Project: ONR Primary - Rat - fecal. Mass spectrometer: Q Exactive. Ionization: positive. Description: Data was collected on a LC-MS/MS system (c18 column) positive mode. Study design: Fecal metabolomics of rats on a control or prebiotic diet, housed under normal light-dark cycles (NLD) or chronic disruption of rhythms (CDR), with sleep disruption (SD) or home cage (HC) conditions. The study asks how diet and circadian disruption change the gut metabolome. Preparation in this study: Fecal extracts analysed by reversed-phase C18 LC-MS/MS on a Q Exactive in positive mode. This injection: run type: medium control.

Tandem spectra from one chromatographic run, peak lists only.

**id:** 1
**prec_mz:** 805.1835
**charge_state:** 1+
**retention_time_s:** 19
Product m/z, rel_int
180.9741, 16
197.0303, 2
198.0916, 1
198.9853, 100
199.9866, 3
203.0406, 2
210.9866, 3
216.9960, 15
227.0395, 2
228.9958, 19
234.9870, 2
240.9959, 65
241.9979, 3
245.0503, 18
252.9966, 3
259.0056, 17
263.0605, 7
283.0060, 26
301.0161, 55
302.0183, 2
305.0720, 3
319.0247, 8
343.0279, 27
405.4102, 2
463.0690, 64
464.0716, 8
602.3707, 2

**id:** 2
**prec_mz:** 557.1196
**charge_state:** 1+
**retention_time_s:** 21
Product m/z, rel_int
143.0186, 20
155.0197, 10
161.0302, 11
169.0346, 31
173.0300, 11
185.0294, 22
187.0454, 31
189.0253, 11
197.0299, 10
199.0458, 9
203.0405, 11
211.0458, 9
213.0252, 11
231.0352, 15
245.0504, 100
246.0527, 8
263.0609, 37
271.0667, 17
275.0250, 63
276.0264, 8
287.0256, 19
293.0363, 9
305.0366, 9
305.0725, 20
335.0461, 11
359.0475, 10
377.0570, 19
395.0652, 16

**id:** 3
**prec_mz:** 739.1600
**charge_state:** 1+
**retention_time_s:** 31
Product m/z, rel_int
90.0991, 7
146.8453, 7
155.0296, 7
174.9684, 10
186.9684, 8
198.9684, 27
210.9696, 9
234.9908, 10
253.1748, 7
277.0000, 100
307.0101, 25
397.0437, 8
481.7932, 7

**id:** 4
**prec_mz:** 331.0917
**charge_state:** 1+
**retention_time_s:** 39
Product m/z, rel_int
149.1336, 2
271.0709, 22
272.0731, 2
331.0922, 100

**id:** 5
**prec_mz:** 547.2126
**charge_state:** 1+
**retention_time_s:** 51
Product m/z, rel_int
144.0807, 3
146.0599, 16
159.0914, 2
188.0705, 100
189.0738, 6
205.0971, 34
206.1009, 2

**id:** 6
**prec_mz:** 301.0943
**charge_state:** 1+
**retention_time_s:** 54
Product m/z, rel_int
51.9152, 2
61.0113, 2
63.0067, 14
82.1049, 2
124.0263, 2
136.0617, 100
137.0665, 23
147.0273, 3
147.8272, 3
301.0932, 12

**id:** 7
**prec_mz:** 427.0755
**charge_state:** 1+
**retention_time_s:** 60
Product m/z, rel_int
60.0259, 3
98.9755, 6
109.0782, 3
128.9861, 4
143.0019, 7
144.9811, 5
158.9964, 16
170.9965, 24
174.9907, 4
177.0074, 5
182.9963, 8
189.0073, 13
201.0076, 25
219.0174, 27
237.0279, 7
243.0179, 16
261.0280, 100
261.0530, 6
265.0223, 8
270.2254, 3
273.0276, 12
279.0378, 56
291.0396, 7
292.7544, 4
321.0484, 33
427.0733, 5

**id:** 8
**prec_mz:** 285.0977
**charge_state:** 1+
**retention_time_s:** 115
Product m/z, rel_int
69.9759, 1
75.0410, 1
82.8917, 1
118.1405, 1
156.0689, 1
159.0907, 2
164.9194, 2
171.0918, 5
185.7854, 1
186.1019, 5
214.0976, 19
215.1008, 1
216.1124, 2
260.1019, 14
261.1068, 1
285.0978, 100

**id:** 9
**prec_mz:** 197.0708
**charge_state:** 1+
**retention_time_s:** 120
Product m/z, rel_int
56.9652, 2
72.9373, 11
73.9579, 2
90.9477, 4
101.0235, 2
113.9636, 41
115.9638, 4
131.9740, 15
155.9740, 3
190.9617, 3
197.0706, 100

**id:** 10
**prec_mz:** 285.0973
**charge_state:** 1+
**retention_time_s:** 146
Product m/z, rel_int
63.0122, 3
70.9316, 4
164.9208, 6
214.0979, 29
260.1039, 16
285.0977, 100

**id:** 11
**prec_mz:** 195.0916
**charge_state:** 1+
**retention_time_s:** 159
Product m/z, rel_int
56.9653, 1
58.0655, 5
71.9521, 6
72.9374, 5
90.9478, 2
107.0490, 1
112.9666, 1
112.9784, 2
113.9637, 29
130.9891, 3
131.9743, 16
135.0440, 18
136.0476, 3
138.0665, 1
148.9769, 1
154.9420, 1
154.9897, 1
172.9408, 1
172.9527, 2
190.9532, 2
195.0916, 100

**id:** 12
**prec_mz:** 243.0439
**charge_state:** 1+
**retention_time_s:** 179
Product m/z, rel_int
56.9650, 2
70.0655, 2
76.9373, 1
96.9169, 2
105.0337, 4
179.0016, 17
180.1059, 2
197.0121, 100
198.0155, 2
215.0227, 27
220.0282, 3
220.9931, 7

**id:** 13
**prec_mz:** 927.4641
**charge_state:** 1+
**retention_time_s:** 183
Product m/z, rel_int
460.2201, 100
461.2232, 11
490.2308, 75
491.2344, 6
564.3085, 3
865.3483, 3

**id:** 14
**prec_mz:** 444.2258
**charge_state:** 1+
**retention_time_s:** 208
Product m/z, rel_int
112.9982, 4
140.1434, 5
155.0097, 4
206.0966, 5
274.2517, 4
276.9594, 5
419.4048, 4
444.2255, 100

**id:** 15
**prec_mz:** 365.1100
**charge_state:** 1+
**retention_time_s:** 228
Product m/z, rel_int
106.0270, 4
185.0419, 27
203.0530, 50
365.1055, 100

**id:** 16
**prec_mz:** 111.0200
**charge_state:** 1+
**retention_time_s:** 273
Product m/z, rel_int
54.0737, 1
55.0549, 3
56.9654, 2
70.9421, 8
70.9583, 8
77.9991, 3
78.9993, 3
82.0368, 4
83.0494, 7
87.0041, 65
88.0043, 100
88.9685, 3
89.0018, 19
93.0696, 2
96.0093, 10
97.0095, 59
98.0073, 10

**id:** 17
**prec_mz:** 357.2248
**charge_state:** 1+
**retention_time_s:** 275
Product m/z, rel_int
90.9765, 9
91.9094, 10
128.8295, 5
181.1053, 17
256.1477, 5
293.1924, 7
311.2013, 6
357.2244, 100

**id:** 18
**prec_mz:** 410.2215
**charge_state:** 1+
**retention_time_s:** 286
Product m/z, rel_int
229.0742, 24
247.0848, 5
251.0960, 6
255.7599, 5
269.1063, 8
299.7026, 5
333.1725, 9
348.7939, 6
351.1866, 8
369.1942, 100
370.1967, 6
387.2049, 76

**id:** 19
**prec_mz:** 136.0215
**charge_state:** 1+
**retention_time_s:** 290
Product m/z, rel_int
76.9331, 4
79.0546, 2
91.0544, 3
93.0697, 4
107.0856, 3
117.9588, 3
136.0215, 100

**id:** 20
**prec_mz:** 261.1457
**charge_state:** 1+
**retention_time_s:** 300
Product m/z, rel_int
62.9821, 16
90.9768, 14
115.9380, 7
165.1962, 7
204.9664, 8
209.9654, 7
237.9077, 37
261.1455, 100

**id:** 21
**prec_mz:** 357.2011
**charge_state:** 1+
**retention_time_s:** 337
Product m/z, rel_int
90.9769, 12
206.1464, 7
217.0815, 27
357.2010, 100

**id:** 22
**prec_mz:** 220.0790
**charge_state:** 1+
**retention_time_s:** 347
Product m/z, rel_int
73.9175, 6
75.8936, 7
90.9767, 15
133.1156, 6
156.9691, 25
177.0371, 6
187.0993, 33
188.1026, 7
192.0830, 7
220.0795, 100

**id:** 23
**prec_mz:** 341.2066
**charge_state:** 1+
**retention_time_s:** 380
Product m/z, rel_int
62.9792, 3
62.9821, 23
323.1962, 22
341.2068, 100

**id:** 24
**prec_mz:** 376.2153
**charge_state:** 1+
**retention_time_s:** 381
Product m/z, rel_int
56.9476, 5
78.9353, 5
88.0614, 7
157.0155, 7
174.9901, 8
189.0060, 24
220.8714, 6
273.0714, 6
317.1786, 29
335.1512, 100
335.1895, 65

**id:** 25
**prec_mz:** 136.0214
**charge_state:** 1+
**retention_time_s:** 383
Product m/z, rel_int
67.0546, 2
70.0100, 2
76.9332, 3
86.1222, 2
117.9598, 3
121.0885, 2
136.0216, 100

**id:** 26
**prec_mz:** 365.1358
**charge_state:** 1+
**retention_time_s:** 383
Product m/z, rel_int
69.0550, 2
90.9765, 2
101.9044, 2
158.9426, 2
184.8887, 3
185.0425, 8
193.8702, 2
203.0533, 13
301.2984, 2
313.9022, 2
365.1389, 100

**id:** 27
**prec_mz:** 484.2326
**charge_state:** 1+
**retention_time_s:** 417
Product m/z, rel_int
89.0599, 1
147.0806, 4
165.0911, 13
189.0910, 8
191.1072, 3
207.1017, 100
208.1049, 7
231.1015, 18
232.1065, 1
249.1121, 30
249.1382, 1
250.1160, 1
273.1127, 1

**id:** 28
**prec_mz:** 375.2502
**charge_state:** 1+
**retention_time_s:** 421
Product m/z, rel_int
72.0432, 5
90.9767, 10
178.0447, 6
375.2502, 100

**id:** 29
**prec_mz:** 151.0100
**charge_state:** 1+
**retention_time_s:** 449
Product m/z, rel_int
51.9578, 1
55.9546, 1
78.9993, 6
87.0042, 2
88.0043, 100
95.0854, 2
97.0096, 69
98.0138, 2
111.0202, 13
111.0443, 2
115.9640, 27
116.9722, 2
133.9745, 13
138.9802, 7

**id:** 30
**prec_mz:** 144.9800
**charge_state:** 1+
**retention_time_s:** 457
Product m/z, rel_int
62.9294, 19
103.9555, 13
120.9649, 2
121.9661, 100
122.9709, 1
144.9822, 5

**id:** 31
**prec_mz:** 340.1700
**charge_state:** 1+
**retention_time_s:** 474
Product m/z, rel_int
122.8763, 7
132.9954, 12
142.9801, 8
155.0168, 10
159.0119, 7
167.0158, 8
172.9904, 14
173.0266, 14
174.9881, 8
176.9850, 51
177.9879, 9
183.0470, 8
185.0272, 8
187.0056, 29
191.0011, 100
192.0028, 11
192.9983, 15
201.0207, 8
203.0008, 7
205.0167, 26
213.0211, 7
219.0325, 10
227.0380, 31
228.0408, 10
241.0531, 25
242.0548, 8
337.1442, 7
340.1654, 26

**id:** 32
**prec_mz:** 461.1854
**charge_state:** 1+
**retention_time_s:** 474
Product m/z, rel_int
65.8993, 2
90.9767, 18
99.9636, 2
105.1412, 2
182.1127, 2
325.2112, 100
326.2160, 12
408.2385, 2

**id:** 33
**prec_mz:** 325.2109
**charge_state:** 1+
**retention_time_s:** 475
Product m/z, rel_int
58.9752, 1
103.8893, 1
113.9742, 1
116.9721, 3
134.9079, 1
184.8891, 14
233.8999, 8
238.8795, 3
243.8834, 3
256.8862, 2
261.2265, 2
261.8949, 21
279.9052, 3
325.2115, 100

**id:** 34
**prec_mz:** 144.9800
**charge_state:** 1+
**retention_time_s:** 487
Product m/z, rel_int
62.9294, 19
103.9555, 12
121.9661, 100
122.9704, 1
144.9821, 5

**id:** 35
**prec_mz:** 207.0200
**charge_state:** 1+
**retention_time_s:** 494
Product m/z, rel_int
115.9641, 100
116.9726, 4
133.9747, 30
138.9801, 1
142.9755, 1
156.9907, 4
165.9910, 8
184.0014, 11

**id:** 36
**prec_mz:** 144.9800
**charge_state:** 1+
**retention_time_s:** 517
Product m/z, rel_int
62.9294, 19
103.9555, 12
121.9661, 100
122.9701, 1
144.9821, 6

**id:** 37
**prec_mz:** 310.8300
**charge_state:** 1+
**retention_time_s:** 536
Product m/z, rel_int
67.8824, 5
90.9764, 12
170.9642, 5
184.8889, 100
242.8479, 11
288.9525, 7

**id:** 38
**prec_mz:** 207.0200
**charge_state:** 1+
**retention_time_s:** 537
Product m/z, rel_int
115.9641, 100
116.9723, 6
133.9746, 34
138.9802, 1
156.9908, 5
165.9912, 8
184.0014, 12

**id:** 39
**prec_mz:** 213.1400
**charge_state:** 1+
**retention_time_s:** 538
Product m/z, rel_int
88.0758, 44
121.9567, 19
129.0476, 20
145.0425, 21
149.9411, 16
171.8337, 13
193.2418, 10
195.1317, 18
213.1427, 100

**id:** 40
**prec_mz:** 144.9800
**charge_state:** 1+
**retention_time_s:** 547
Product m/z, rel_int
62.9294, 20
103.9555, 12
121.9661, 100
122.9700, 1
144.9821, 6

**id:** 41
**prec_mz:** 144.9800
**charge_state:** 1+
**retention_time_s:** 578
Product m/z, rel_int
62.9295, 18
103.9556, 12
121.9661, 100
122.9700, 1
144.9822, 6

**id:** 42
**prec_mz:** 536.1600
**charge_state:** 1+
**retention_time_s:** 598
Product m/z, rel_int
73.0468, 12
79.9273, 1
87.9766, 2
91.0573, 20
149.0447, 23
158.0106, 1
159.0408, 2
167.0554, 49
195.9706, 18
221.0848, 2
223.0639, 6
225.0436, 7
239.0949, 7
263.9572, 14
281.0494, 11
283.0285, 3
299.0610, 100
300.0616, 9
331.9448, 8
344.9760, 13
359.0280, 8
383.4241, 2
415.0356, 8

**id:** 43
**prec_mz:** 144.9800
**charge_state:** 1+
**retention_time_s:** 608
Product m/z, rel_int
62.9294, 19
80.9395, 1
103.9555, 13
121.9661, 100
122.9698, 1
144.9821, 6

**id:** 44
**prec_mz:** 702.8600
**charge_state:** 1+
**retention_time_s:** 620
Product m/z, rel_int
50.9462, 5
86.0126, 6
90.9766, 81
92.8615, 5
158.9638, 60
226.9516, 100
362.9268, 10
438.6967, 6

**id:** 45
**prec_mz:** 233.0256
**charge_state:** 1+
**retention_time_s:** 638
Product m/z, rel_int
57.0489, 4
58.9409, 4
87.9768, 45
104.0084, 100
105.0039, 11
147.0141, 24
167.0832, 6
174.1275, 8
180.1193, 6
199.8533, 5
210.9000, 7

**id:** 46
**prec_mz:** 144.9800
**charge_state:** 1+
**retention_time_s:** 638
Product m/z, rel_int
62.9294, 20
80.9394, 1
103.9555, 13
121.9661, 100
122.9697, 1
144.9821, 6

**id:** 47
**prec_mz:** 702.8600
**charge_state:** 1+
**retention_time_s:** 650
Product m/z, rel_int
52.9539, 5
54.0523, 6
65.9074, 6
90.9766, 90
149.9687, 8
158.9643, 100
226.9510, 100
277.0479, 7
362.9247, 11
509.0250, 8
563.7228, 9

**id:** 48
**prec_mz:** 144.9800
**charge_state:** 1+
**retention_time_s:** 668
Product m/z, rel_int
62.9294, 19
80.9394, 1
103.9555, 13
121.9660, 100
122.9698, 1
144.9820, 6

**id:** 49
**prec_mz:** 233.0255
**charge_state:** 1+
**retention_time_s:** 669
Product m/z, rel_int
54.6780, 4
58.7335, 5
75.5274, 5
83.4827, 5
87.9770, 48
104.0083, 100
124.3156, 6
147.0144, 33
187.6524, 7
207.4360, 7

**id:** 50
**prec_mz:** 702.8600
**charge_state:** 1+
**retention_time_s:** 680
Product m/z, rel_int
50.9637, 5
61.9766, 5
90.9766, 58
158.9639, 65
213.2247, 7
226.9517, 100
229.0000, 7
400.8811, 6
453.0344, 6
498.6849, 6
502.4842, 7

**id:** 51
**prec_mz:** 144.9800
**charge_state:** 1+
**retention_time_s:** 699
Product m/z, rel_int
62.9294, 17
103.9555, 12
121.9661, 100
122.9697, 1
144.9821, 6
